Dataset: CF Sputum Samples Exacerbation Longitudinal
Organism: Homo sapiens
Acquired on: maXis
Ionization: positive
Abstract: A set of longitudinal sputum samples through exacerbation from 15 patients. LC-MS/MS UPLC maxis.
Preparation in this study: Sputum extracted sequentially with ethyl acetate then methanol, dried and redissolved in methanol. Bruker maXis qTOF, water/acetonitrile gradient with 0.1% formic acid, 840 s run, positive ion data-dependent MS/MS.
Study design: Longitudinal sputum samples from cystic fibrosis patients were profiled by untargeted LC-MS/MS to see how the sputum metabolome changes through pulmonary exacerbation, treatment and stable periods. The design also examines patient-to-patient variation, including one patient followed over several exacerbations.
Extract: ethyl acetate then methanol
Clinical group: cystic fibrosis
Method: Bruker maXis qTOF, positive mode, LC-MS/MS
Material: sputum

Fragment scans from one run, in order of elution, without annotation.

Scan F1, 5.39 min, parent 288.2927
above 15% of base peak:
288.2927; 234.9387; 270.2756; 135.0504; 211.9105; 180.9080; 212.9315; 235.9476; 228.9175; 202.9168; 174.9721; 186.9402; 196.9511; 227.8949

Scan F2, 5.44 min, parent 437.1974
below 15%:
398.3578; 325.8930; 333.8087; 240.1296; 251.9097; 330.2801; 274.8657; 332.8567; 352.3267; 262.9317; 300.2451; 303.1264; 415.8242
above 15% of base peak:
437.1968

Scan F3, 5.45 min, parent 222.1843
above 15% of base peak:
158.9719; 140.9591; 176.9828; 134.9435; 152.9563; 122.9514; 208.9312; 171.9682; 101.9517; 180.9535; 141.9618; 209.9248; 160.9642; 216.9165

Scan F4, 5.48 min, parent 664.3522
above 15% of base peak:
187.1474; 343.2023; 215.1384; 143.1213; 508.7906; 102.0806; 474.7984; 558.0896; 603.3647; 586.2548; 281.1728; 610.2232; 626.3157; 315.2250

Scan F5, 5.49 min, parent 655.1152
above 15% of base peak:
120.0823; 215.1409; 101.0697; 343.2089; 452.2366; 238.1200; 524.2911; 536.9577; 488.3018; 531.3829; 473.8362; 398.2307; 161.0904; 594.7624

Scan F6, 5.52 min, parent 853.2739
below 15%:
439.2092; 737.4369; 810.7281; 409.1704; 735.0015; 787.1138; 387.1880; 551.1249; 670.9692; 658.7202; 597.2744
above 15% of base peak:
437.1952; 203.1076; 438.1947

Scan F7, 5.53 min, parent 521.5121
above 15% of base peak:
409.1762; 451.4923; 507.5031; 452.5244; 452.0250; 402.8271; 442.5296; 509.5002; 354.9690; 371.0952; 468.8069; 493.3635; 296.8717; 147.1130

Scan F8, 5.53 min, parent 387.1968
below 15%:
328.8927; 243.0777; 276.0766; 227.0490; 332.9039; 338.8894; 273.8537; 352.8776; 244.1991
above 15% of base peak:
175.0169; 331.1311; 275.0746; 176.0186; 231.0813

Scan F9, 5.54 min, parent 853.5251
below 15%:
439.2032; 760.9910; 356.1661; 129.1017; 437.2743; 430.2859; 465.0912; 429.2090; 212.2119; 721.7082; 120.0666; 213.2046
above 15% of base peak:
437.1980; 438.2024

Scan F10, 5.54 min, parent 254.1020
above 15% of base peak:
236.9828; 135.0814; 194.9099; 140.9173; 185.9175; 133.0641; 228.9446; 233.9433; 197.1243; 149.9143; 143.0380; 183.9455; 213.9196; 231.7507

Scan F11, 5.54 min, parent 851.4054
below 15%:
203.1117; 671.4150; 229.1314; 808.0064; 130.1042; 439.4619; 96.0788; 129.1046; 776.0584; 541.2830; 257.1390; 212.1076
above 15% of base peak:
437.1965; 438.2013

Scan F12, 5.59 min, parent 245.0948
above 15% of base peak:
135.0823; 110.9765; 107.0864; 98.9753; 128.9849; 156.0433; 185.9103; 124.9910; 169.0518; 140.9887; 230.9355; 233.0553; 227.0558; 221.9227

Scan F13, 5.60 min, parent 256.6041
above 15% of base peak:
107.0856; 135.0818; 234.9418; 202.8998; 216.9296; 140.9841; 232.9280; 212.9402; 136.0352; 141.0385; 170.0708; 196.0110; 158.9302; 209.0482

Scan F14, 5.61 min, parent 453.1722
above 15% of base peak:
453.1700; 386.8239; 391.3384; 359.2436; 400.8722; 290.9011; 182.9400; 135.0828; 234.0499; 339.6592; 254.9227; 331.9351; 439.1991; 209.1585

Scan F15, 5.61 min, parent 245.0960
below 15%:
124.9929
above 15% of base peak:
135.0813; 107.0863; 119.0847; 110.9759; 98.9759; 172.0632; 192.9359; 146.9992; 156.0458; 173.0133; 112.9949; 155.0051; 143.0014

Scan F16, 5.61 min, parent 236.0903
above 15% of base peak:
110.9751; 107.0862; 135.0816; 158.9992; 105.0702; 142.0199; 213.9317; 152.9536; 164.9206; 193.9517; 197.9774; 114.0317; 143.0428; 157.9359

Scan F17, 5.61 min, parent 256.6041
above 15% of base peak:
135.0819; 119.0864; 169.0505; 107.0859; 156.0457; 98.9719; 128.9867; 185.0124; 140.9865; 118.9331; 231.9325; 251.0576; 110.9740; 141.0409

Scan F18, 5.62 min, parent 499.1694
above 15% of base peak:
437.1972; 259.0640; 124.9910; 185.0135; 277.0759; 143.0014; 438.2001; 319.0865; 203.0252; 471.1764; 365.0945; 98.9786; 120.0847; 307.0902

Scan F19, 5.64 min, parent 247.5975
above 15% of base peak:
135.0805; 110.9743; 136.9947; 178.0565; 182.9373; 209.0463; 212.9344; 150.0486; 188.9176; 140.0311; 142.0448; 147.0068; 134.0337; 163.0565

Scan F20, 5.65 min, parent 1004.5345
above 15% of base peak:
414.1717; 283.1323; 513.2443; 415.1725; 944.0100; 457.2688; 284.1348; 945.0012; 396.1484; 701.3090; 514.2448; 136.0746; 343.1936; 439.2033

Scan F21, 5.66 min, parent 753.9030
above 15% of base peak:
283.1326; 437.1917; 438.1965; 295.1152; 343.2010; 646.9738; 136.0763; 620.8192; 251.1049; 716.7178; 296.1246; 671.7065; 495.7757; 101.0697

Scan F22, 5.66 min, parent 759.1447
above 15% of base peak:
343.2001; 215.1375; 504.1371; 438.2011; 481.2644; 659.4457; 579.0880; 491.8793; 684.6895; 526.8051; 101.0726; 574.7714; 129.0656; 675.7900

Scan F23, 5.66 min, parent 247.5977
above 15% of base peak:
135.0820; 107.0847; 124.9894; 156.0429; 110.9750; 98.9767; 119.0855; 140.9892; 169.0515; 203.0179; 162.9397; 191.0386; 231.9295; 125.0278

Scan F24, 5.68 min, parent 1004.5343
above 15% of base peak:
414.1707; 944.0066; 283.1397; 457.2785; 415.1756; 295.1220; 702.3107; 914.6542; 744.1917; 396.1537; 513.2495; 886.8151; 231.1217; 267.1201

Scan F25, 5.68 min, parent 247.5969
above 15% of base peak:
135.0823; 98.9763; 107.0850; 209.0524; 185.0168; 124.9900; 143.0047; 182.9346; 123.0286; 166.1153; 143.0404; 173.0189; 110.9758; 114.0312

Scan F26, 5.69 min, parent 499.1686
above 15% of base peak:
437.1988; 319.0857; 224.9302; 438.1979; 186.0189; 314.8965; 373.3260; 391.8543; 135.0862; 143.0047; 423.3291; 439.3743; 259.0670; 277.0742

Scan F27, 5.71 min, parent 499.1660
above 15% of base peak:
185.0132; 437.2067; 348.3074; 421.3292; 124.9945; 438.2130; 303.1350; 140.0735; 395.8197; 118.0751; 387.8619; 471.1774; 231.0121; 201.0726

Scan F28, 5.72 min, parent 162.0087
above 15% of base peak:
133.9806; 146.0860; 115.9696; 97.9903; 101.9500; 148.1117; 135.1045; 142.9857; 134.0969; 156.9620; 105.0702; 116.9296; 118.0622; 134.9440

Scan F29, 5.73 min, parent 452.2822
above 15% of base peak:
311.2623; 312.2655; 95.0874; 135.1152; 219.2133; 335.8517; 312.9958; 313.8344; 369.8732; 288.9221; 351.1062; 391.4014; 96.0886; 261.9420

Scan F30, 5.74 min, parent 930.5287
above 15% of base peak:
358.1782; 713.7532; 829.7022; 438.2029; 857.6218; 298.1727; 928.9929; 471.2684; 874.5834; 867.6464; 213.1058; 453.1555; 894.9471; 472.2606

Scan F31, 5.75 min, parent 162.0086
above 15% of base peak:
142.9855; 154.9583; 121.9318; 134.0992; 115.9675; 146.9972; 133.9792; 116.9299; 124.9733; 135.1036; 101.9499; 131.0625; 107.0727; 118.9678

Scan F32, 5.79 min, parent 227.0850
above 15% of base peak:
107.0858; 135.0803; 137.9943; 142.9781; 124.9894; 195.9246; 110.9730; 114.9645; 114.0372; 163.0007; 154.9999; 223.1013; 136.9908; 126.9714

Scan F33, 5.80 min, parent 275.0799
below 15%:
96.0145; 216.9405; 261.9290; 160.0444; 167.9260
above 15% of base peak:
135.0822; 169.0532; 107.0861; 158.9957; 136.0839; 110.9744; 251.0607; 209.0348; 178.0635

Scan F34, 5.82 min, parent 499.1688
above 15% of base peak:
437.1967; 337.1053; 319.0913; 110.9762; 269.0745; 365.0916; 264.0700; 277.0784; 453.1687; 231.0190; 265.0776; 203.0239; 278.0822; 185.0809

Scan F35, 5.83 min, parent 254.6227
above 15% of base peak:
135.0797; 230.9317; 107.0865; 140.9284; 234.9414; 180.9481; 192.9469; 119.0829; 140.9936; 233.0007; 252.9603; 198.9229; 213.9497; 202.0360

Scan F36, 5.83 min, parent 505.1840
above 15% of base peak:
437.1965; 237.0432; 439.2097; 438.1998; 366.3679; 289.9820; 445.3475; 269.9158; 215.0685; 459.1786; 416.8394; 299.9004; 323.2291; 323.8555

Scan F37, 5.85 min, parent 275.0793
above 15% of base peak:
135.0802; 169.0522; 107.0860; 230.9304; 185.0115; 147.0390; 198.9588; 209.0463; 128.9842; 140.9856; 108.0904; 111.0213; 180.1165; 183.9108

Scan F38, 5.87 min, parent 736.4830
below 15%:
506.2843; 641.8912
above 15% of base peak:
437.1968; 438.1936; 522.1516; 631.7214; 427.0718; 585.7256; 156.0831; 482.1905; 338.9261; 264.0269; 523.1298; 472.1827

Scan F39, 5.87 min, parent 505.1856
below 15%:
361.2925; 454.9111; 352.8798; 246.9561
above 15% of base peak:
437.1958; 356.9214; 354.8340; 261.0537; 215.0364; 278.9458; 294.3191; 438.8322; 256.0710; 446.1920

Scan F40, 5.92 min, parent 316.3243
above 15% of base peak:
316.3222; 299.3182; 231.8871; 298.3085; 212.9290; 187.9184; 281.9086; 251.9476; 278.9092; 147.1348; 195.0481; 296.9334; 194.9123; 134.9440

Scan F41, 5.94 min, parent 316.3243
above 15% of base peak:
316.3227; 258.9037; 298.3117; 251.9129; 304.9048; 136.9350; 282.9120; 176.9097; 102.0953; 135.0805; 298.8949; 230.9455; 158.9254; 240.8765

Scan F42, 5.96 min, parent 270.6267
above 15% of base peak:
135.0811; 136.9334; 154.9420; 192.9631; 118.9242; 160.0489; 210.9709; 98.9758; 106.0762; 93.0098; 114.0317; 123.0308; 137.0864; 107.0869

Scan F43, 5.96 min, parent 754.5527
above 15% of base peak:
754.5516; 467.3592; 438.2029; 437.1940; 191.0606; 496.3563; 495.3575; 540.7969; 147.1141; 602.7489; 146.9779; 441.2452; 133.9126; 439.6622

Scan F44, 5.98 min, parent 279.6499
below 15%:
236.9881; 220.9336; 242.9194
above 15% of base peak:
184.0753; 240.1023; 125.0002; 181.0295; 112.9930; 162.9463; 166.0652; 136.9338; 241.1038; 104.1087; 210.9716

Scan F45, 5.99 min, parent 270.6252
above 15% of base peak:
135.0802; 104.1034; 98.9758; 178.0554; 163.9600; 178.0099; 187.9320; 204.1604; 114.0296; 124.9968; 169.0524; 181.0338; 225.0586; 228.9145

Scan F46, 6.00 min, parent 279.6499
above 15% of base peak:
184.0747; 125.0000; 240.1020; 181.0271; 104.1064; 136.9301; 228.9798; 162.9488; 250.1062; 211.0972; 180.9569; 185.0719; 206.9481; 210.9705

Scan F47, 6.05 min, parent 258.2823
above 15% of base peak:
236.9456; 256.3018; 234.9360; 98.9738; 252.9520; 218.9370; 107.0842; 196.9176; 135.0813; 216.9376; 147.0419; 198.9218; 155.0108; 187.8992

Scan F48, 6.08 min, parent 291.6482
above 15% of base peak:
184.0750; 210.9688; 124.9967; 162.9456; 112.9905; 269.9113; 229.0169; 159.0408; 220.9069; 130.0305; 167.0400; 198.9684; 223.0686; 105.0725

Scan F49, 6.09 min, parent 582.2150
below 15%:
526.2936; 541.1918; 350.1894; 405.2273; 341.1574; 493.8057; 544.1529
above 15% of base peak:
523.1795; 457.1838; 524.1882; 525.1697; 475.1916; 542.1909; 269.3374

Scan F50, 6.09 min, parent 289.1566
below 15%:
122.9514; 130.9991; 198.9696; 112.9940
above 15% of base peak:
154.9424; 136.9318; 172.9524; 192.9598; 222.9259; 184.0750; 118.9216; 121.9691; 162.9459; 190.9726

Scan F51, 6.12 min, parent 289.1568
above 15% of base peak:
118.9201; 154.9408; 210.9710; 136.9337; 107.0935; 171.9812; 240.9507; 192.9542; 104.1086; 192.9137; 237.9327; 133.0710; 162.9448; 196.0388

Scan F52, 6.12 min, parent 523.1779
above 15% of base peak:
184.0751; 363.2957; 362.3752; 351.8673; 412.1635; 465.1685; 120.9685; 337.2720; 404.4865; 453.0496; 104.1059; 523.1769; 224.0714; 258.1229

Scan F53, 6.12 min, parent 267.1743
above 15% of base peak:
136.9340; 98.9845; 210.8833; 222.9259; 240.9630; 162.9066; 239.9508; 181.8890; 118.9222; 230.9304; 175.0142; 152.9563; 187.0436; 196.9315

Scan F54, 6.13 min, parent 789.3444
above 15% of base peak:
184.0749; 289.1552; 643.8946; 136.0770; 290.1502; 786.6090; 605.5364; 589.7495; 609.7710; 603.7755; 204.0012; 291.1218; 699.0695; 249.1628

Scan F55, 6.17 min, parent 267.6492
below 15%:
201.9512; 235.9384; 200.9484
above 15% of base peak:
184.0742; 136.9295; 240.1035; 118.9235; 192.9577; 154.9431; 112.9921; 162.9516; 181.0274; 98.9839; 125.0000

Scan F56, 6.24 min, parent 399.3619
above 15% of base peak:
296.2975; 206.9338; 319.3763; 297.2982; 320.8861; 98.0928; 302.9099; 238.9007; 366.3679; 210.9700; 171.0351; 276.6934; 197.9830; 294.1552

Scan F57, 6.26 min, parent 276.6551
above 15% of base peak:
184.0756; 112.9899; 210.9653; 130.9999; 216.9757; 194.9425; 251.9160; 99.9907; 194.9084; 104.1095; 268.1531; 139.0343; 158.0385; 234.9496

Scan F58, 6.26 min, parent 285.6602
above 15% of base peak:
184.0763; 268.3035; 180.9578; 104.1068; 136.9343; 112.9943; 240.1004; 124.9990; 158.0411; 228.9809; 240.0361; 192.9558; 131.0031; 210.9655

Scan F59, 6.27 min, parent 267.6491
above 15% of base peak:
184.0743; 112.9918; 162.9469; 125.0000; 180.9587; 210.9701; 192.9604; 104.1090; 185.0801; 258.0436; 163.9523; 181.0271; 228.9828; 211.0712

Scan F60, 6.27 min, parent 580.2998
below 15%:
437.2048; 449.2011; 268.0238; 475.2222; 410.7143; 335.6803; 482.7429; 480.5312; 444.1991; 244.0281
above 15% of base peak:
104.1068; 478.2607; 534.2888; 580.2993

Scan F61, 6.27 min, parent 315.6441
above 15% of base peak:
184.0748; 112.9924; 296.0572; 192.9567; 167.0438; 240.1028; 313.2104; 222.0235; 163.9473; 267.9195; 238.0094; 275.1364; 278.2383; 221.9257

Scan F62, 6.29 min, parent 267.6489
above 15% of base peak:
112.9917; 104.1077; 184.0736; 154.9404; 139.0353; 244.9430; 136.9330; 228.9763; 210.9704; 204.9147; 180.9582; 173.9390; 143.0356; 185.9022

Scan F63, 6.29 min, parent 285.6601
above 15% of base peak:
184.0749; 240.0968; 262.9353; 112.9899; 162.9468; 268.3073; 131.0034; 154.9427; 217.9060; 269.9256; 222.9408; 192.9801; 136.9305; 216.9815

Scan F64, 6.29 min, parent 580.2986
below 15%:
432.2213; 215.0627; 496.2780; 314.0734; 454.5080
above 15% of base peak:
104.1078; 478.2683; 475.2090; 419.1991; 534.3056; 336.1144; 105.1094; 499.7541; 492.7625

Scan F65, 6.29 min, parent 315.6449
above 15% of base peak:
295.2014; 240.0342; 240.1032; 212.2402; 256.9030; 256.0106; 184.0807; 312.0298; 180.9588; 210.9696; 134.9434; 314.0212; 109.1066; 294.9169

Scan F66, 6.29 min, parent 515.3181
below 15%:
457.1999; 146.9827; 446.2131; 355.2953; 383.8080; 488.2534; 443.2165; 474.1915; 475.1975; 513.7361; 397.0877; 476.2219
above 15% of base peak:
459.2529; 104.1079

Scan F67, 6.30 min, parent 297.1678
above 15% of base peak:
232.9247; 250.9354; 237.1290; 136.9315; 158.0349; 240.1019; 112.9930; 134.9995; 231.9325; 227.9460; 123.1192; 267.9234; 180.9642; 201.9625

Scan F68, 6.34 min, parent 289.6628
above 15% of base peak:
136.9299; 240.1008; 210.9669; 112.9914; 248.9210; 232.9247; 186.0840; 154.9393; 252.9690; 106.9183; 258.0245; 277.9097; 203.0359; 210.9324

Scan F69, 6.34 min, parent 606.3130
above 15% of base peak:
560.3040; 504.2742; 104.1074; 501.2301; 162.9524; 485.2692; 475.2099; 606.3112; 337.1331; 339.2239; 236.9859; 445.2139; 314.0767; 339.2925

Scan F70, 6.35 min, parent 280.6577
below 15%:
162.9470; 216.9877; 230.9342; 104.1089; 180.9584
above 15% of base peak:
136.9321; 184.0751; 154.9425; 210.9711; 118.9208; 125.0008; 192.9573; 240.0992; 172.9545

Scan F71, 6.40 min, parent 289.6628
above 15% of base peak:
184.0763; 130.0260; 112.9918; 240.1027; 158.0385; 167.0426; 124.9977; 230.9364; 228.9784; 192.0357; 244.9367; 242.9257; 265.9221; 222.0502

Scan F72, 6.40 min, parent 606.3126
above 15% of base peak:
104.1082; 504.2793; 560.3123; 475.2163; 501.2285; 606.3140; 445.2154; 502.2308; 561.3050; 105.1129; 365.1423; 498.7847; 213.0913; 415.8364

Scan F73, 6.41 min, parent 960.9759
below 15%:
545.3497; 199.1890; 321.1928; 878.2186; 742.2439; 522.3773; 543.2805
above 15% of base peak:
104.1080; 544.3485; 850.1371; 106.1131; 847.5859; 482.3696; 339.2999

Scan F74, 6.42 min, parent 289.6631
above 15% of base peak:
184.0732; 210.9670; 254.9949; 112.9952; 185.0755; 184.1075; 252.9552; 124.9989; 192.9570; 166.0614; 237.9910; 149.0189; 171.9708; 265.0984

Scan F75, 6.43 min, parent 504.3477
below 15%:
146.9846; 105.1089; 459.2555; 447.2800; 195.0042; 502.3365; 403.9943; 382.8650; 184.0766; 365.3079
above 15% of base peak:
445.2731; 104.1074; 446.2795; 443.2579

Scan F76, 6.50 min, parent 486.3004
below 15%:
437.1934; 145.9974; 445.2685; 383.1688; 486.3028; 393.8266; 120.9711; 446.2719; 318.8821; 363.2894
above 15% of base peak:
443.2557; 176.9925; 419.1844; 444.2556

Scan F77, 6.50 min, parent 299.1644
above 15% of base peak:
154.9451; 162.9498; 158.9293; 118.9202; 230.9379; 232.9349; 250.9378; 216.9522; 166.9063; 241.0032; 232.8700; 234.8971; 136.9280; 233.9342

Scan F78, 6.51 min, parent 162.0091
above 15% of base peak:
97.9568; 115.9675; 146.0961; 135.1112; 142.9833; 115.0541; 141.0763; 98.9600; 106.9677; 131.0503; 134.0973; 128.0456; 105.0722; 120.9383

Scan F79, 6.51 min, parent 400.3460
above 15% of base peak:
144.1041; 342.2721; 321.7602; 341.2766; 239.2330; 283.2644; 338.8968; 264.0495; 217.9853; 357.8771; 323.9272; 85.0295; 380.1944; 109.1063

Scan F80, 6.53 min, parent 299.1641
above 15% of base peak:
230.9336; 272.9521; 136.9350; 220.8862; 204.9346; 149.0092; 231.9390; 185.9103; 188.9209; 194.9897; 215.9274; 158.9204; 236.9299; 213.9434

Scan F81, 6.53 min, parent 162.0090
above 15% of base peak:
115.9696; 134.0956; 145.0815; 124.9722; 133.9756; 120.0818; 135.1059; 108.0821; 116.9324; 149.1172; 118.0773; 149.9923; 158.9631; 122.9514

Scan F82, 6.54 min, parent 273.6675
below 15%:
123.1214; 244.0281; 118.9206; 154.9451
above 15% of base peak:
184.0741; 104.1076; 136.9315; 228.9790; 192.9610; 112.9924; 166.0640; 198.9700; 180.9563; 234.9490

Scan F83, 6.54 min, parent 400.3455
above 15% of base peak:
341.2737; 400.3468; 143.0499; 257.8896; 316.9694; 144.1032; 297.8910; 323.3794; 359.1810; 370.1604; 326.8674; 304.3247; 327.0977; 352.8798

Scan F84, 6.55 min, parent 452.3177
below 15%:
155.0097; 362.2388; 407.0923; 263.0544; 394.1505; 405.1592; 104.1034; 132.0147; 312.8796
above 15% of base peak:
280.3021; 281.3061; 298.3120; 433.8643; 389.8516

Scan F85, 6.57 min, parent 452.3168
above 15% of base peak:
280.3022; 298.3171; 352.8825; 281.3027; 198.0447; 300.8904; 379.8491; 359.9018; 271.8484; 425.8265; 238.8761; 332.8712; 307.9252; 330.2006

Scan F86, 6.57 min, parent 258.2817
above 15% of base peak:
236.9512; 200.9270; 234.9351; 218.9359; 216.9293; 143.0428; 173.9337; 199.9960; 210.9208; 173.0634; 224.9272; 242.1074; 178.9219; 187.0409

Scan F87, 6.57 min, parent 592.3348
above 15% of base peak:
104.1074; 475.2164; 184.0750; 431.2359; 521.2742; 222.9259; 488.2622; 418.2791; 220.9513; 548.2786; 329.8932; 514.7711; 515.2665; 341.3081

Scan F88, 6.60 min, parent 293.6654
above 15% of base peak:
252.9184; 134.9394; 162.9498; 274.1714; 176.0504; 188.9756; 218.1646; 104.1048; 270.9279; 172.9535; 209.1499; 228.9778; 238.9253; 148.0390

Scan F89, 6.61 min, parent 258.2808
above 15% of base peak:
236.9516; 252.9536; 200.9280; 254.9565; 186.0460; 237.9615; 140.8920; 220.9365; 173.9521; 183.9320; 198.9207; 201.9229; 145.9975; 207.9485

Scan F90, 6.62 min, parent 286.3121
above 15% of base peak:
136.9330; 154.9415; 224.9168; 118.9244; 183.9104; 233.9068; 269.9191; 284.3349; 213.9521; 282.8818; 194.9147; 157.0593; 234.9401; 172.9513

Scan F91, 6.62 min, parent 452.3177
above 15% of base peak:
280.3017; 98.9857; 281.3029; 298.3084; 299.3094; 95.0865; 299.2080; 213.9987; 278.0524; 283.0961; 322.8356; 333.9214; 359.2564; 380.9437
